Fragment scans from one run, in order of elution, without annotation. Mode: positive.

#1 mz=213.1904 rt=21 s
85.0372 (5), 88.1092 (100), 96.9177 (34), 112.8903 (3), 114.8871 (14), 126.0850 (2), 127.0797 (11), 129.0252 (2), 130.0800 (2), 153.0817 (2), 154.0786 (5), 171.0766 (3), 171.1064 (4), 196.1160 (3)

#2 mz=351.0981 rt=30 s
88.1114 (4), 127.0884 (1), 135.0828 (1), 197.1251 (2), 208.0980 (2), 252.9152 (4), 253.0948 (2), 253.1247 (2), 253.1730 (2), 268.1289 (3), 269.1143 (2), 269.1371 (3), 334.1670 (1), 351.1030 (100)

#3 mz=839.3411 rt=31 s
425.1341 (43), 453.1644 (100), 839.3345 (12)

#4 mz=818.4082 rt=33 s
105.0711 (1), 119.0863 (11), 135.0809 (3), 267.1226 (2), 281.1390 (6), 295.1182 (1), 387.1808 (29), 397.2008 (2), 404.2075 (18), 415.2118 (100), 432.2384 (51), 818.4109 (27)

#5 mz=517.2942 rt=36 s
60.0844 (2), 101.1074 (2), 102.1280 (100), 103.0860 (4), 103.1311 (27), 120.0886 (1), 416.2063 (2)

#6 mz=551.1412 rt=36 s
431.2480 (3), 453.1664 (100), 491.1255 (2), 491.2730 (3), 551.1425 (13)

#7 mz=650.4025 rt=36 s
86.0987 (4), 119.0850 (10), 219.1724 (40), 234.1778 (2), 235.1803 (100), 236.1389 (6), 236.1834 (59), 281.1426 (5), 415.2108 (38), 432.2287 (15), 437.1927 (15), 453.1656 (10), 454.1768 (9), 650.4011 (100)

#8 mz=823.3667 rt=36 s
409.1618 (24), 415.2078 (1), 435.8118 (1), 437.1942 (100), 453.1666 (5), 823.3653 (37)

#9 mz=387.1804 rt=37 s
69.0347 (2), 93.0713 (2), 105.0705 (58), 121.0642 (12), 133.0637 (2), 147.0639 (2), 175.0148 (12), 231.0755 (2), 267.1223 (5), 275.0695 (4), 281.1005 (4), 331.1281 (38), 369.2011 (4), 387.1841 (100)

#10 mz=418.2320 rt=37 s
91.0569 (4), 107.0863 (4), 119.0856 (100), 120.0894 (90), 121.0908 (26), 122.0966 (5), 133.0679 (4), 135.0819 (10), 136.0836 (7), 137.0872 (5), 383.1824 (4), 383.2239 (4), 400.2241 (4), 401.2162 (20)

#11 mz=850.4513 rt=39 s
119.0855 (15), 120.0890 (9), 415.2089 (30), 416.2135 (72), 417.2172 (92), 418.2185 (75), 419.2206 (24), 432.2359 (17), 433.2401 (40), 434.2420 (47), 435.2451 (41), 436.2473 (18), 437.1934 (7), 850.4471 (100)

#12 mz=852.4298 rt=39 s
437.1920 (100), 438.1965 (96)

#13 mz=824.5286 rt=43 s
119.0861 (2), 281.1397 (1), 409.1719 (11), 410.1780 (10), 410.3289 (1), 415.2122 (28), 432.2382 (8), 437.1925 (83), 438.1970 (100), 453.1653 (1), 454.1725 (2), 455.1654 (2), 456.1686 (2), 824.5291 (7)

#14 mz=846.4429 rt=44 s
119.0861 (11), 135.0810 (5), 281.1387 (12), 295.1180 (3), 397.2010 (4), 413.8922 (1), 415.2103 (100), 432.2369 (35), 846.4385 (13)

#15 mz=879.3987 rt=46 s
149.0956 (2), 281.1328 (2), 415.2059 (13), 416.2159 (13), 432.2386 (3), 433.2388 (4), 437.1894 (23), 447.1967 (8), 448.2061 (3), 453.1634 (2), 463.1775 (2), 465.1888 (100), 467.1700 (3), 879.3935 (29)

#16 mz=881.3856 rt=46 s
453.1655 (21), 467.1819 (100), 881.3806 (19)

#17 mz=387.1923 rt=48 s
83.0495 (6), 173.1307 (3), 175.0157 (25), 201.1324 (3), 227.0506 (3), 231.0748 (4), 257.0612 (4), 258.0611 (7), 275.0662 (6), 313.1208 (19), 314.1218 (58), 331.1293 (82), 370.1857 (90), 387.1948 (100)

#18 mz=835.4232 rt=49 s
287.1460 (2), 419.1862 (2), 420.2026 (4), 421.1650 (2), 421.2183 (100), 437.1930 (29), 835.4192 (58)

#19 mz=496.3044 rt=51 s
83.0884 (1), 100.1127 (17), 119.0848 (2), 177.1104 (1), 197.1870 (1), 283.1796 (1), 397.2008 (2), 436.1674 (1), 437.1900 (5), 438.1956 (3), 479.1876 (1), 479.3594 (2), 496.3039 (100)

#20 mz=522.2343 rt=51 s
88.1137 (1), 260.9917 (5), 265.1104 (1), 337.0244 (10), 393.0867 (39), 437.1921 (5), 449.1476 (100), 466.1744 (2), 505.2144 (11), 522.2382 (20)

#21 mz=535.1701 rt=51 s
139.1250 (2), 341.0729 (1), 415.2045 (1), 437.1921 (9), 453.1662 (100), 475.1491 (21), 475.2985 (2), 517.3893 (1), 518.2404 (3), 535.1703 (45)

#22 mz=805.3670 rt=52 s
391.1768 (20), 407.1814 (3), 421.2195 (4), 437.1920 (100), 453.1663 (1), 805.3657 (41)

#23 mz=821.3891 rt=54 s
407.1829 (90), 423.1555 (2), 436.1592 (1), 437.1936 (100), 453.1676 (13), 479.2329 (2), 821.3838 (53)

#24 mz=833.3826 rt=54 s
417.8622 (2), 419.1818 (100), 421.1747 (1), 435.1426 (2), 435.1646 (6), 435.1958 (1), 436.1651 (1), 437.1916 (30), 453.1628 (1), 773.3884 (2), 833.3813 (43)

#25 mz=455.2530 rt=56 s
59.0631 (21), 119.0866 (2), 239.1469 (1), 263.1278 (1), 395.1625 (1), 438.2354 (4), 438.3223 (1), 455.2519 (100)

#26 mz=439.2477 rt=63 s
83.0479 (4), 111.0425 (8), 119.0855 (100), 133.0659 (16), 133.0913 (4), 199.1158 (4), 214.9570 (4), 261.1123 (55), 305.1762 (5), 361.2050 (6), 379.1519 (7), 422.3467 (5), 422.3727 (8), 439.2486 (66)

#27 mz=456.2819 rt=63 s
59.0626 (5), 88.1130 (13), 119.0841 (3), 156.1371 (10), 261.1151 (1), 263.1296 (5), 362.2156 (1), 375.3338 (1), 396.2487 (1), 397.1999 (5), 403.3239 (2), 439.2454 (4), 439.3395 (1), 456.2861 (100)

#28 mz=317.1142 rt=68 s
96.0914 (1), 109.1000 (1), 110.1055 (1), 120.0923 (1), 156.1425 (1), 196.9134 (1), 236.2472 (2), 246.2343 (5), 256.9643 (9), 264.2314 (3), 264.2448 (5), 282.2514 (24), 300.2614 (16), 317.1153 (100)

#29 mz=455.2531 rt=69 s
59.0633 (51), 88.1138 (2), 119.0884 (6), 133.0640 (2), 252.2046 (1), 291.2734 (1), 395.1583 (1), 397.2147 (1), 401.3231 (1), 419.3465 (1), 437.3596 (2), 438.3378 (2), 438.4422 (2), 455.2552 (100)

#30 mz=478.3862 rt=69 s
88.1133 (80), 156.1404 (9), 175.1485 (6), 200.2393 (3), 269.2422 (7), 302.1427 (4), 306.2833 (4), 337.2701 (92), 419.1814 (33), 420.1904 (22), 433.1841 (15), 443.3259 (2), 461.3205 (2), 478.3797 (100)

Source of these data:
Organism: Homo sapiens
This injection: clinical group: scleroderma, high risk, normal pulmonary pressures; material: plasma; method: reversed-phase LC-MS, positive mode, QTOF; treatment: rest
Title: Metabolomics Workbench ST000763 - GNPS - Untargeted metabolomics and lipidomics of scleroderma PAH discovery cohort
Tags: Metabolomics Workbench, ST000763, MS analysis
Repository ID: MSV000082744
